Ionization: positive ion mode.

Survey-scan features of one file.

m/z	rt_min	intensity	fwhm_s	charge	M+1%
178.994	8.59	1.9e1	38	-	-
142.991	8.62	2.8e1	10	-	-
114.972	8.64	1.9e1	5	-	-
112.960	8.65	2.0e1	32	-	-
128.958	8.72	2.0e1	55	-	-
187.928	8.77	2.9e1	5	-	-
147.949	8.77	1.9e1	6	-	-
154.974	8.79	2.8e1	32	-	-
111.021	8.81	8.5e1	12	-	-
112.019	8.81	3.6e1	10	-	-
139.990	8.81	3.5e1	8	-	-
140.956	8.82	4.3e1	35	-	-
108.966	8.88	2.1e1	44	-	-
185.930	8.89	2.0e1	10	-	-
142.993	8.91	2.3e1	16	-	-
100.962	8.91	2.1e1	13	-	-
243.892	8.91	2.0e1	13	-	-
141.962	8.93	4.6e1	5	-	-
139.994	8.93	3.6e1	16	-	-
419.239	8.99	3.3e1	15	1	30
267.127	9.01	3.1e1	8	-	-
475.260	9.03	2.7e1	17	-	-
409.168	9.03	2.4e1	12	-	-
182.969	9.06	2.5e1	19	-	-
112.021	9.06	2.2e1	10	-	-
158.967	9.08	7.3e1	57	-	-
140.997	9.08	5.5e1	32	-	-
323.053	9.08	4.1e1	16	-	-
488.277	9.08	3.3e1	10	-	-
121.068	9.11	1.0e2	17	1	15
105.073	9.11	6.0e1	19	-	-
432.250	9.11	3.7e1	10	-	-
387.189	9.13	5.9e2	16	1	31
474.260	9.13	7.4e1	17	-	-
466.232	9.13	6.5e1	16	-	-
489.118	9.13	6.5e1	16	1	31
404.218	9.15	7.8e1	16	1	30
187.931	9.15	2.8e1	23	-	-
418.233	9.17	1.3e2	17	1	25
113.967	9.17	5.7e1	155	-	-
243.894	9.17	2.0e1	5	-	-
145.959	9.18	6.2e1	85	-	-
139.992	9.18	3.7e1	34	-	-
108.965	9.23	2.0e1	17	-	-
133.979	9.28	4.1e1	40	-	-
137.970	9.28	3.5e1	12	-	-
182.965	9.28	2.4e1	11	-	-
241.895	9.28	2.3e1	16	-	-
243.889	9.35	1.9e1	10	-	-
112.018	9.37	3.3e1	6	-	-
154.972	9.37	2.7e1	54	-	-
101.971	9.44	3.9e1	7	-	-
114.969	9.44	2.6e1	12	-	-
111.523	9.49	2.3e1	11	-	-
100.511	9.54	2.7e2	569	-	-
111.022	9.54	1.4e2	7	-	-
101.510	9.54	5.0e1	321	-	-
184.931	9.54	2.1e1	11	-	-
137.969	9.56	4.2e1	48	-	-
101.967	9.56	3.7e1	6	-	-
182.969	9.56	3.0e1	13	-	-
133.978	9.66	3.8e1	10	-	-
111.021	9.68	1.3e2	13	-	-
112.018	9.68	5.9e1	5	1	14
141.990	9.69	2.0e1	10	-	-
145.961	9.73	6.5e1	17	-	-
133.979	9.76	4.8e1	103	-	-
142.995	9.76	2.2e1	6	-	-
113.968	9.78	5.4e1	121	-	-
187.930	9.90	3.0e1	35	-	-
141.000	9.95	4.3e1	17	-	-
185.927	9.98	2.4e1	21	-	-
135.974	10.02	2.6e1	14	-	-
142.996	10.02	2.1e1	11	-	-
111.021	10.03	1.5e2	6	-	-
141.963	10.03	3.5e1	9	-	-
112.019	10.07	5.6e1	5	-	-
182.965	10.07	2.8e1	6	-	-
186.975	10.08	3.8e1	8	-	-
184.991	10.12	6.5e1	107	-	-
243.890	10.13	2.5e1	14	-	-
191.183	10.17	3.2e1	13	-	-
346.304	10.17	2.3e1	7	-	-
139.988	10.20	3.0e1	6	-	-
135.122	10.20	2.6e1	13	-	-
154.973	10.25	2.7e1	14	-	-
185.930	10.25	2.3e1	13	-	-
142.997	10.25	2.3e1	10	-	-
243.894	10.25	2.0e1	11	-	-
376.320	10.29	2.5e1	7	-	-
101.969	10.32	4.3e1	116	-	-
100.964	10.36	2.0e1	12	-	-
111.021	10.41	1.3e2	4	-	-
112.020	10.41	5.5e1	9	-	-
184.931	10.42	1.9e1	14	-	-
140.997	10.44	4.9e1	16	-	-
158.967	10.47	5.6e1	88	-	-
182.970	10.47	2.0e1	8	-	-
243.894	10.51	3.1e1	6	-	-
354.293	10.51	2.0e1	12	-	-
